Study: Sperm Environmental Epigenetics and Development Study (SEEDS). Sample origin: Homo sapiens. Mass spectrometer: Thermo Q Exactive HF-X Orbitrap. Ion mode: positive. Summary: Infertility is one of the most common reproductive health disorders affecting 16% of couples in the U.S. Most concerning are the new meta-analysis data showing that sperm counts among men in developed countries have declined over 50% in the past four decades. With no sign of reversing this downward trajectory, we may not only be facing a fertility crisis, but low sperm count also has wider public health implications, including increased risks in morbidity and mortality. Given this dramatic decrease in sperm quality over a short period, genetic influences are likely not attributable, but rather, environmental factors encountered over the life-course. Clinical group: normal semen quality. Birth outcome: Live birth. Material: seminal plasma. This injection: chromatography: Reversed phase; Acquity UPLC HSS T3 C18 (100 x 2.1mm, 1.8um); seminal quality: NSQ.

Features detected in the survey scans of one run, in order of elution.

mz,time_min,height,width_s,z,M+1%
255.174,9.77,7.5e6,6,-,-
415.207,9.77,5.5e6,6,-,-
425.162,9.77,5.1e6,6,-,-
263.200,9.77,4.5e6,6,-,-
219.138,9.77,4.5e6,6,-,-
407.152,9.77,4.1e6,9,-,-
334.122,9.77,4.0e6,8,1,21
131.086,9.77,3.8e6,6,-,-
291.195,9.77,3.7e6,9,-,-
91.054,9.77,3.5e6,6,-,-
95.086,9.77,3.4e6,6,-,-
217.122,9.77,3.3e6,9,-,-
171.117,9.77,3.1e6,9,-,-
129.070,9.77,3.1e6,6,-,-
145.101,9.77,3.0e6,6,-,-
81.070,9.77,2.9e6,6,-,-
187.112,9.77,2.9e6,9,-,-
203.107,9.77,2.7e6,7,-,-
201.127,9.77,2.7e6,6,-,-
117.070,9.77,2.5e6,6,-,-
157.101,9.77,2.5e6,7,-,-
105.070,9.77,2.2e6,6,-,-
261.185,9.77,2.2e6,6,-,-
199.112,9.77,2.0e6,7,-,-
427.162,9.77,2.0e6,7,-,-
128.062,9.77,1.7e6,9,-,-
169.101,9.77,1.6e6,7,-,-
159.117,9.77,1.6e6,9,-,-
119.086,9.77,1.5e6,6,-,-
271.169,9.77,1.5e6,6,-,-
141.070,9.77,1.4e6,4,-,-
133.101,9.77,1.2e6,9,-,-
94.041,9.77,1.1e6,6,-,-
193.122,9.77,1.0e6,4,-,-
351.216,9.79,1.3e7,9,1,20
333.206,9.79,8.5e6,9,1,23
315.195,9.79,8.2e6,9,1,19
297.185,9.79,4.3e6,7,-,-
466.316,9.79,2.4e6,6,1,25
464.301,9.79,1.6e6,9,-,-
863.830,9.81,1.2e6,15,-,-
223.094,9.81,1.1e6,9,-,-
864.031,9.81,1.1e6,16,-,-
163.977,9.84,2.5e7,44,-,-
118.123,9.84,2.4e7,25,-,-
196.003,9.84,2.3e7,29,-,-
118.979,9.84,1.9e7,25,-,-
151.005,9.84,1.7e7,35,-,-
134.118,9.84,1.3e7,88,-,-
134.997,9.84,8.2e6,19,-,-
162.989,9.84,3.5e6,132,-,-
154.956,9.84,2.7e6,23,-,-
421.222,9.86,2.2e6,8,-,-
461.215,9.86,2.0e6,14,1,24
367.211,9.86,1.2e6,6,-,-
864.230,9.86,1.1e6,17,-,-
864.431,9.86,1.1e6,16,-,-
464.301,9.92,2.8e6,5,-,-
291.195,9.94,1.9e7,4,-,-
257.190,9.94,9.4e6,4,-,-
205.122,9.94,4.7e6,4,-,-
233.154,9.94,4.5e6,4,-,-
187.112,9.94,3.7e6,4,-,-
133.101,9.94,3.5e6,5,-,-
273.221,9.94,3.4e6,6,-,-
367.248,9.94,3.4e6,4,-,-
133.065,9.94,2.8e6,4,-,-
397.196,9.94,2.8e6,7,-,-
193.122,9.94,2.6e6,5,-,-
429.158,9.94,2.4e6,7,-,-
123.080,9.94,2.0e6,13,-,-
85.065,9.94,2.0e6,7,-,-
191.143,9.94,1.3e6,5,-,-
125.096,9.94,1.1e6,9,-,-
153.091,9.94,9.5e5,8,-,-
253.142,9.94,9.4e5,11,-,-
271.205,9.96,2.2e7,4,-,-
281.190,9.96,1.6e7,4,-,-
425.162,9.96,1.3e7,5,1,22
91.054,9.96,1.3e7,5,-,-
779.426,9.96,1.2e7,4,-,-
201.127,9.96,8.4e6,4,-,-
105.070,9.96,8.0e6,5,-,-
145.101,9.96,7.8e6,5,-,-
406.144,9.96,7.4e6,8,-,-
131.086,9.96,7.3e6,5,-,-
265.216,9.96,7.3e6,5,-,-
219.138,9.96,7.2e6,5,-,-
259.169,9.96,7.1e6,5,-,-
175.112,9.96,7.0e6,4,-,-
147.117,9.96,6.8e6,5,-,-
245.190,9.96,6.8e6,4,-,-
98.304,9.96,6.7e6,4,-,-
159.117,9.96,6.4e6,5,-,-
415.207,9.96,5.9e6,5,-,-
121.101,9.96,5.9e6,5,-,-
117.070,9.96,5.5e6,5,-,-
407.152,9.96,5.5e6,4,1,19
257.153,9.96,5.3e6,4,-,-
129.070,9.96,5.3e6,5,-,-
171.117,9.96,5.2e6,5,-,-
409.198,9.96,4.9e6,4,-,-
189.127,9.96,4.8e6,5,-,-
143.086,9.96,4.7e6,5,-,-
217.122,9.96,4.7e6,4,-,-
119.086,9.96,4.7e6,5,-,-
94.041,9.96,4.7e6,5,-,-
98.305,9.96,4.6e6,4,-,-
95.086,9.96,4.5e6,6,-,-
163.112,9.96,4.3e6,4,-,-
157.101,9.96,4.2e6,5,-,-
107.049,9.96,4.0e6,5,-,-
107.086,9.96,3.9e6,5,-,-
309.206,9.96,3.9e6,4,-,-
128.062,9.96,3.7e6,5,-,-
93.070,9.96,3.6e6,5,-,-
302.232,9.96,3.5e6,7,-,-
221.154,9.96,3.5e6,5,-,-
183.117,9.96,3.3e6,5,-,-
424.154,9.96,3.3e6,4,-,-
173.133,9.96,3.1e6,5,-,-
115.054,9.96,3.1e6,5,-,-
121.065,9.96,3.0e6,5,-,-
109.065,9.96,3.0e6,5,-,-
191.107,9.96,2.9e6,4,-,-
293.211,9.96,2.9e6,6,-,-
185.133,9.96,2.8e6,8,-,-
207.138,9.96,2.8e6,5,-,-
203.143,9.96,2.7e6,5,-,-
255.174,9.96,2.7e6,4,-,-
81.070,9.96,2.4e6,8,-,-
135.117,9.96,2.3e6,5,-,-
147.081,9.96,2.3e6,5,-,-
247.206,9.96,2.2e6,4,-,-
177.127,9.96,2.2e6,5,-,-
155.086,9.96,2.2e6,5,-,-
141.070,9.96,2.2e6,5,-,-
199.112,9.96,2.2e6,4,-,-
173.096,9.96,2.1e6,4,-,-
161.096,9.96,2.1e6,5,-,-
215.143,9.96,2.0e6,5,-,-
287.200,9.96,2.0e6,4,-,-
169.101,9.96,1.9e6,5,-,-
209.116,9.96,1.9e6,7,-,-
197.133,9.96,1.8e6,5,-,-
429.176,9.96,1.6e6,6,-,-
149.096,9.96,1.6e6,5,-,-
231.138,9.96,1.5e6,5,-,-
161.132,9.96,1.3e6,5,-,-
95.049,9.96,1.3e6,5,-,-
111.080,9.96,1.2e6,6,-,-
195.138,9.96,1.1e6,9,-,-
181.122,9.96,9.2e5,8,-,-
373.198,9.98,9.3e6,8,1,20
254.172,9.98,5.1e6,5,-,-
200.164,9.98,4.5e6,6,-,-
222.146,9.98,2.9e6,5,-,-
463.230,9.98,2.6e6,5,-,-
149.011,9.98,1.8e6,9,-,-
385.219,9.98,1.3e6,4,-,-
466.316,9.98,1.0e6,8,-,-
490.291,10.00,1.1e7,5,-,-
261.185,10.00,6.0e6,5,-,-
339.178,10.00,4.0e6,4,-,-
417.222,10.00,3.7e6,4,-,-
802.671,10.00,1.3e6,4,-,-
223.169,10.00,1.1e6,5,-,-
115.075,10.00,1.1e6,9,-,-
195.099,10.02,4.0e6,10,-,-
299.110,10.02,3.0e6,4,-,-
155.107,10.02,1.6e6,7,-,-
378.264,10.02,1.2e6,7,-,-
203.053,10.05,1.5e6,6,-,-
265.180,10.07,1.8e7,6,-,-
263.164,10.07,1.1e7,6,-,-
245.154,10.07,6.3e6,6,-,-
281.175,10.07,3.1e6,4,-,-
415.209,10.10,5.2e6,7,-,-
117.091,10.10,5.1e6,41,-,-
375.216,10.10,2.2e6,6,-,-
423.238,10.10,1.3e6,7,-,-
380.279,10.10,1.1e6,6,-,-
329.175,10.12,7.9e6,5,-,-
421.222,10.12,2.2e6,5,-,-
134.997,10.15,8.1e6,22,-,-
492.307,10.15,6.7e6,8,-,-
461.215,10.15,1.5e6,9,-,-
237.110,10.15,1.3e6,7,-,-
196.003,10.17,2.3e7,19,1,4
353.232,10.17,2.0e7,8,1,21
118.979,10.17,2.0e7,15,-,-
134.118,10.17,1.4e7,14,-,-
132.958,10.17,1.3e7,9,1,2
299.200,10.17,9.1e6,12,-,-
181.038,10.17,7.3e6,25,-,-
409.190,10.17,5.1e6,8,1,21
177.007,10.17,4.0e6,151,-,-
140.076,10.17,3.1e6,114,-,-
273.185,10.17,2.5e6,11,-,-
145.050,10.17,1.7e6,50,-,-
164.980,10.17,1.1e6,259,-,-
158.964,10.17,9.7e5,113,-,-
427.162,10.17,9.7e5,7,-,-
281.190,10.17,9.3e5,7,-,-
335.221,10.20,1.2e7,12,1,20
263.200,10.20,2.9e6,6,-,-
121.101,10.20,1.3e6,11,-,-
289.216,10.20,1.3e6,9,-,-
213.110,10.20,1.2e6,16,-,-
291.195,10.20,1.2e6,8,-,-
313.180,10.22,1.4e7,8,1,22
207.136,10.22,4.3e6,6,-,-
349.201,10.22,3.5e6,8,-,-
387.148,10.22,2.3e6,8,-,-
163.977,10.27,2.5e7,21,-,-
168.008,10.27,1.7e6,26,-,-
843.436,10.27,1.5e6,7,-,-
843.687,10.27,1.3e6,7,2,63
375.214,10.30,2.5e7,4,-,-
317.211,10.30,1.5e7,14,1,23
154.956,10.30,2.6e6,25,-,-
225.110,10.30,2.3e6,4,-,-
395.240,10.35,8.3e6,8,-,-
179.105,10.35,1.1e6,12,-,-
349.201,10.37,1.7e7,4,1,23
418.143,10.37,9.6e6,7,1,21
93.298,10.37,8.9e6,8,-,-
389.193,10.37,8.3e6,6,-,-
405.225,10.37,7.0e6,4,-,-
386.117,10.37,4.1e6,8,-,-
365.232,10.37,3.5e6,7,-,-
435.169,10.37,2.6e6,10,-,-
370.190,10.37,2.5e6,5,-,-
421.190,10.37,2.3e6,8,1,22
450.170,10.37,1.6e6,5,-,-
347.221,10.37,1.4e6,4,-,-
409.196,10.37,1.3e6,5,-,-
393.156,10.37,1.1e6,5,-,-
279.174,10.39,2.5e7,5,1,18
213.127,10.39,1.9e7,5,1,14
739.373,10.39,1.8e7,5,1,46
83.300,10.39,1.7e7,5,-,-
231.138,10.39,1.4e7,5,-,-
83.301,10.39,1.1e7,5,-,-
255.138,10.39,1.0e7,5,-,-
755.344,10.39,1.0e7,5,-,-
78.797,10.39,1.0e7,5,-,-
389.172,10.39,1.0e7,5,-,-
754.337,10.39,9.6e6,5,-,-
387.125,10.39,9.3e6,7,1,20
405.136,10.39,9.2e6,7,1,21
217.122,10.39,8.9e6,5,-,-
395.180,10.39,8.3e6,7,1,26
201.127,10.39,7.7e6,5,-,-
219.138,10.39,7.5e6,5,-,-
185.096,10.39,7.1e6,5,-,-
203.107,10.39,6.8e6,5,-,-
78.798,10.39,6.5e6,5,-,-
269.190,10.39,6.2e6,5,-,-
129.070,10.39,6.0e6,5,-,-
273.148,10.39,5.8e6,5,-,-
91.054,10.39,5.4e6,5,-,-
128.062,10.39,5.4e6,5,1,9
171.080,10.39,5.3e6,5,-,-
173.096,10.39,5.0e6,5,-,-
745.390,10.39,4.9e6,5,-,-
199.112,10.39,4.4e6,5,-,-
195.117,10.39,4.3e6,5,-,-
171.117,10.39,4.3e6,5,-,-
145.065,10.39,4.0e6,5,-,-
105.070,10.39,3.9e6,5,-,-
191.107,10.39,3.8e6,5,-,-
131.086,10.39,3.7e6,5,-,-
237.127,10.39,3.7e6,5,-,-
241.122,10.39,3.7e6,5,-,-
83.551,10.39,3.6e6,5,-,-
187.112,10.39,3.6e6,5,-,-
133.065,10.39,3.6e6,5,-,-
155.086,10.39,3.5e6,5,-,-
115.054,10.39,3.3e6,5,-,-
169.101,10.39,3.2e6,5,-,-
143.086,10.39,3.2e6,5,-,-
157.101,10.39,3.2e6,5,-,-
159.080,10.39,3.1e6,5,-,-
287.200,10.39,3.1e6,7,1,22
159.117,10.39,3.0e6,5,-,-
117.070,10.39,2.9e6,5,-,-
223.112,10.39,2.8e6,5,-,-
145.101,10.39,2.8e6,5,-,-
215.107,10.39,2.7e6,5,-,-
147.080,10.39,2.6e6,5,-,-
409.132,10.39,2.6e6,8,1,19
189.127,10.39,2.5e6,5,-,-
141.070,10.39,2.5e6,5,-,-
167.086,10.39,2.4e6,5,-,-
93.549,10.39,2.4e6,5,-,-
261.164,10.39,2.3e6,5,-,-
357.225,10.39,2.3e6,5,-,-
404.138,10.39,2.2e6,5,-,-
94.041,10.39,2.2e6,5,-,-
185.133,10.39,2.2e6,5,-,-
446.139,10.39,2.2e6,5,-,-
255.174,10.39,2.2e6,5,-,-
183.117,10.39,2.1e6,4,-,-
237.164,10.39,2.1e6,5,-,-
149.096,10.39,2.1e6,8,-,-
251.179,10.39,2.0e6,5,-,-
161.096,10.39,1.7e6,5,-,-
121.065,10.39,1.7e6,5,-,-
229.122,10.39,1.7e6,5,-,-
239.143,10.39,1.7e6,5,-,-
211.112,10.39,1.6e6,5,-,-
427.159,10.39,1.6e6,10,-,-
175.112,10.39,1.5e6,7,-,-
93.550,10.39,1.5e6,5,-,-
271.169,10.39,1.5e6,5,-,-
135.080,10.39,1.4e6,5,-,-
436.154,10.39,1.4e6,7,-,-
107.049,10.39,1.4e6,5,-,-
439.162,10.39,1.3e6,5,-,-
119.086,10.39,1.3e6,5,-,-
109.065,10.39,1.2e6,7,-,-
377.170,10.39,1.2e6,5,-,-
133.101,10.39,1.2e6,5,-,-
205.122,10.39,1.1e6,10,-,-
404.128,10.39,1.0e6,8,-,-
107.086,10.39,1.0e6,7,-,-
93.070,10.39,9.7e5,5,-,-
409.149,10.39,8.7e5,5,-,-
403.179,10.42,1.4e6,5,-,-
118.123,10.49,2.6e7,43,-,-
421.256,10.49,1.0e7,6,-,-
134.997,10.49,7.9e6,18,-,-
345.242,10.49,7.2e6,6,-,-
241.141,10.49,3.0e6,6,-,-
193.120,10.49,2.5e6,6,-,-
209.115,10.49,2.0e6,6,-,-
443.204,10.57,1.9e7,6,-,-
236.072,10.57,9.5e6,5,-,-
421.222,10.57,9.3e6,6,-,-
214.090,10.57,7.1e6,5,-,-
385.201,10.57,3.8e6,6,-,-
314.232,10.57,2.2e6,9,-,-
389.193,10.57,1.8e6,6,-,-
417.225,10.59,8.0e6,5,-,-
246.243,10.59,6.5e6,4,-,-
359.222,10.59,5.2e6,5,-,-
405.225,10.59,3.6e6,8,-,-
341.211,10.59,3.4e6,5,-,-
273.185,10.61,1.1e6,18,-,-
353.232,10.64,2.4e7,6,1,22
391.179,10.64,1.9e7,6,1,18
289.216,10.64,1.8e7,6,-,-
271.205,10.64,1.6e7,6,-,-
275.164,10.64,1.4e7,6,-,-
737.050,10.64,1.3e7,6,3,108
281.190,10.64,8.8e6,6,-,-
389.141,10.64,8.8e6,6,-,-
420.159,10.64,8.4e6,6,-,-
423.205,10.64,8.2e6,6,1,24
83.804,10.64,7.5e6,6,-,-
93.802,10.64,6.2e6,6,-,-
349.237,10.64,5.8e6,6,-,-
377.230,10.64,5.1e6,7,1,24
201.127,10.64,4.9e6,6,-,-
159.117,10.64,4.7e6,6,-,-
409.152,10.64,4.7e6,6,-,-
301.216,10.64,4.7e6,7,-,-
437.185,10.64,4.5e6,6,-,-
391.141,10.64,4.5e6,6,-,-
91.054,10.64,4.4e6,6,-,-
391.188,10.64,4.3e6,6,-,-
407.152,10.64,4.1e6,6,-,-
229.159,10.64,3.9e6,6,-,-
93.803,10.64,3.5e6,6,-,-
397.196,10.64,3.5e6,6,-,-
319.226,10.64,3.4e6,4,-,-
131.086,10.64,2.9e6,6,-,-
725.424,10.64,2.8e6,7,-,-
115.054,10.64,2.6e6,6,-,-
105.070,10.64,2.5e6,6,-,-
159.081,10.64,2.5e6,6,-,-
128.062,10.64,2.4e6,6,-,-
388.133,10.64,2.3e6,6,-,-
421.168,10.64,2.1e6,6,-,-
129.070,10.64,2.1e6,6,-,-
219.138,10.64,2.0e6,6,-,-
233.154,10.64,2.0e6,7,-,-
205.122,10.64,1.8e6,6,-,-
145.101,10.64,1.8e6,6,-,-
187.112,10.64,1.6e6,6,-,-
145.065,10.64,1.6e6,4,-,-
157.101,10.64,1.5e6,6,-,-
119.086,10.64,1.4e6,6,-,-
331.227,10.64,1.4e6,6,-,-
173.096,10.64,1.4e6,9,-,-
143.086,10.64,1.3e6,6,-,-
94.041,10.64,1.2e6,9,-,-
161.096,10.64,1.1e6,6,-,-
175.112,10.64,1.1e6,7,-,-
